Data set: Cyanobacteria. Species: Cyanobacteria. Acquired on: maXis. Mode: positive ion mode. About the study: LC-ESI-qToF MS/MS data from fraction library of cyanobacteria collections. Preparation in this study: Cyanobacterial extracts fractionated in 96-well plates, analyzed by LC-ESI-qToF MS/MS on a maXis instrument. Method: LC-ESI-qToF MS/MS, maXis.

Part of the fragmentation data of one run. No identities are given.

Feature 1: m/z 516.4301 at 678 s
Big peaks [over 40%]	193.120, 237.111
Mid-size peaks [10 to 40%]	90.975, 194.127, 226.956, 238.109, 239.115, 378.916, 419.233, 433.973, 513.570, 514.534
Small peaks [up to 10%]	107.966, 303.865

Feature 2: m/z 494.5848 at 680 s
Big peaks [over 40%]	226.953
Mid-size peaks [10 to 40%]	158.966, 184.885, 193.098, 289.174, 294.941, 362.929, 421.657, 425.126, 437.234, 437.371, 447.312, 455.310, 492.545

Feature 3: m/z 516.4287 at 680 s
Big peaks [over 40%]	193.122, 237.109
Mid-size peaks [10 to 40%]	226.955, 243.924, 513.079, 513.570, 514.533
Small peaks [up to 10%]	118.124, 158.960, 277.182, 318.283, 501.430, 512.817, 513.404

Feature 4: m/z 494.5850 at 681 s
Big peaks [over 40%]	226.953, 242.285, 270.315, 362.922, 455.312, 492.556
Mid-size peaks [10 to 40%]	133.089, 158.967, 184.887, 307.797, 328.803, 418.398, 460.233, 493.037

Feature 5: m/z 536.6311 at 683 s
Big peaks [over 40%]	268.303, 282.318
Mid-size peaks [10 to 40%]	158.964, 200.955, 201.051, 283.310, 284.288, 469.332, 469.355, 494.528, 499.264, 521.598, 533.834, 534.560

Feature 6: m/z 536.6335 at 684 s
Big peaks [over 40%]	226.947, 256.265, 257.265, 268.298, 282.315, 284.294, 318.796, 469.365, 469.398, 497.399, 509.006, 533.332, 534.551, 534.586

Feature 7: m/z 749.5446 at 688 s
Big peaks [over 40%]	709.381, 710.383, 711.378
Mid-size peaks [10 to 40%]	712.383
Small peaks [up to 10%]	226.953, 430.918, 693.344, 694.344, 696.343, 713.381, 745.840, 746.510, 746.846, 747.504

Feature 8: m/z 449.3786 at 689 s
Big peaks [over 40%]	115.081, 163.058, 226.952, 228.268, 228.898, 259.030, 288.186, 316.889, 350.813, 389.338, 405.316, 446.971, 447.163, 447.281

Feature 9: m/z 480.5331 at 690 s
Big peaks [over 40%]	107.968, 124.112, 165.092, 255.239, 255.280, 256.262, 271.086, 284.331, 342.789, 355.263, 413.268, 464.517, 478.496
Mid-size peaks [10 to 40%]	269.114

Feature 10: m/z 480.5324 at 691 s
Big peaks [over 40%]	256.261
Mid-size peaks [10 to 40%]	102.090, 130.121, 138.141, 179.182, 228.230, 243.949, 264.264, 294.286, 365.163, 418.895, 438.404, 444.312, 477.422

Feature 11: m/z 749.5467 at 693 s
Big peaks [over 40%]	709.381, 710.387, 711.381
Mid-size peaks [10 to 40%]	142.940, 158.968, 226.953, 242.931, 430.919, 683.428, 712.382, 745.561, 745.834, 747.498, 747.845

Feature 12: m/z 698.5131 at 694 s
Big peaks [over 40%]	226.952, 430.912, 566.889, 695.999
Mid-size peaks [10 to 40%]	173.151, 176.131, 311.293, 362.926, 425.150, 498.904, 616.474, 633.474, 634.414, 682.645

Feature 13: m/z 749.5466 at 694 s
Big peaks [over 40%]	709.377
Mid-size peaks [10 to 40%]	155.072, 226.954, 362.922, 495.294, 710.385, 711.381, 712.378, 747.851
Small peaks [up to 10%]	142.961, 199.095, 232.140, 378.173, 746.835

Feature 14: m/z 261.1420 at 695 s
Big peaks [over 40%]	121.093, 134.043, 164.101, 191.899, 194.938, 259.025, 259.151, 259.183, 259.283

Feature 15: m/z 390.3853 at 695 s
Big peaks [over 40%]	150.028, 184.888, 208.133, 254.130, 254.876, 279.166, 280.205, 290.217, 321.112, 349.263, 350.811, 350.965, 388.229, 388.390

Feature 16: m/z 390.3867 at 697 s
Big peaks [over 40%]	107.086, 125.134, 148.113, 184.887, 214.069, 232.103, 249.113, 252.880, 254.949, 255.973, 349.181, 388.215, 388.363, 388.392

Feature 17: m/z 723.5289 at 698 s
Big peaks [over 40%]	495.293, 685.436, 686.425
Mid-size peaks [10 to 40%]	135.121, 149.134, 158.967, 285.241, 311.254, 362.921, 469.274, 470.269, 544.789, 719.582, 719.816

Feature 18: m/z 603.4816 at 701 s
Big peaks [over 40%]	122.096, 158.962, 226.951, 291.191, 362.928, 430.916, 601.434
Mid-size peaks [10 to 40%]	227.954, 259.177, 557.511, 566.886, 573.855, 601.519, 601.589

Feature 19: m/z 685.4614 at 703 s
Big peaks [over 40%]	226.954, 683.435
Mid-size peaks [10 to 40%]	133.109, 158.967, 164.923, 209.188, 260.271, 266.998, 446.373, 466.775, 606.884, 619.461, 620.526, 665.402

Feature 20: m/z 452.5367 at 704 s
Big peaks [over 40%]	197.201, 214.253, 226.246, 228.261, 238.090, 255.292, 282.302, 296.338, 343.135, 351.696, 366.403, 369.082, 437.478, 450.254

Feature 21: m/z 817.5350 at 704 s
Big peaks [over 40%]	749.514, 750.521
Mid-size peaks [10 to 40%]	495.295, 751.523
Small peaks [up to 10%]	311.262, 496.301, 535.276, 772.501, 815.510

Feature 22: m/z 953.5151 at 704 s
Big peaks [over 40%]	749.513, 750.521
Mid-size peaks [10 to 40%]	226.950, 535.286, 536.289, 751.519, 771.493, 907.463, 908.466
Small peaks [up to 10%]	259.097, 362.928, 495.297, 819.513, 950.553

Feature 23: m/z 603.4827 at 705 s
Big peaks [over 40%]	291.194, 292.203, 348.223, 600.386, 601.437, 601.521
Mid-size peaks [10 to 40%]	109.062, 275.194, 285.799, 362.910, 538.596, 539.451, 569.354, 600.650

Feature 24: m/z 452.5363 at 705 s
Big peaks [over 40%]	129.826, 156.074, 171.062, 203.227, 212.239, 230.249, 240.220, 242.279, 258.282, 263.030, 284.183, 389.334, 412.136, 450.246

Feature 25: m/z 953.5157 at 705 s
Big peaks [over 40%]	749.516, 750.523
Mid-size peaks [10 to 40%]	226.952, 259.081, 495.293, 496.293, 535.287, 751.533, 817.491, 907.468
Small peaks [up to 10%]	299.063, 522.609, 908.474, 950.584

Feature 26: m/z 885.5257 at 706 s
Big peaks [over 40%]	749.518, 750.519
Mid-size peaks [10 to 40%]	495.293, 751.520
Small peaks [up to 10%]	523.599, 752.529, 882.722, 883.612

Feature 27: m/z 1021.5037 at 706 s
Big peaks [over 40%]	749.514, 750.520
Mid-size peaks [10 to 40%]	376.877, 488.412, 495.291, 496.293, 695.055, 751.525, 771.499, 975.464, 976.455
Small peaks [up to 10%]	97.009, 299.195, 839.490

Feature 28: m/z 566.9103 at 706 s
Big peaks [over 40%]	311.258
Mid-size peaks [10 to 40%]	226.954, 237.228, 284.288, 312.259, 362.927, 430.922, 506.558, 547.470, 548.471, 563.389, 564.604
Small peaks [up to 10%]	282.314, 363.929

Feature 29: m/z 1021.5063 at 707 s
Big peaks [over 40%]	749.517, 750.517
Mid-size peaks [10 to 40%]	495.292, 535.285, 975.458, 976.484
Small peaks [up to 10%]	209.076, 286.116, 340.365, 522.606, 751.505, 751.537, 771.485, 976.433

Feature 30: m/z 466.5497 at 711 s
Big peaks [over 40%]	226.950, 265.967, 464.520
Mid-size peaks [10 to 40%]	227.962, 242.249, 266.037, 313.367, 373.881, 430.913, 451.366, 463.308, 463.762, 464.296, 464.792
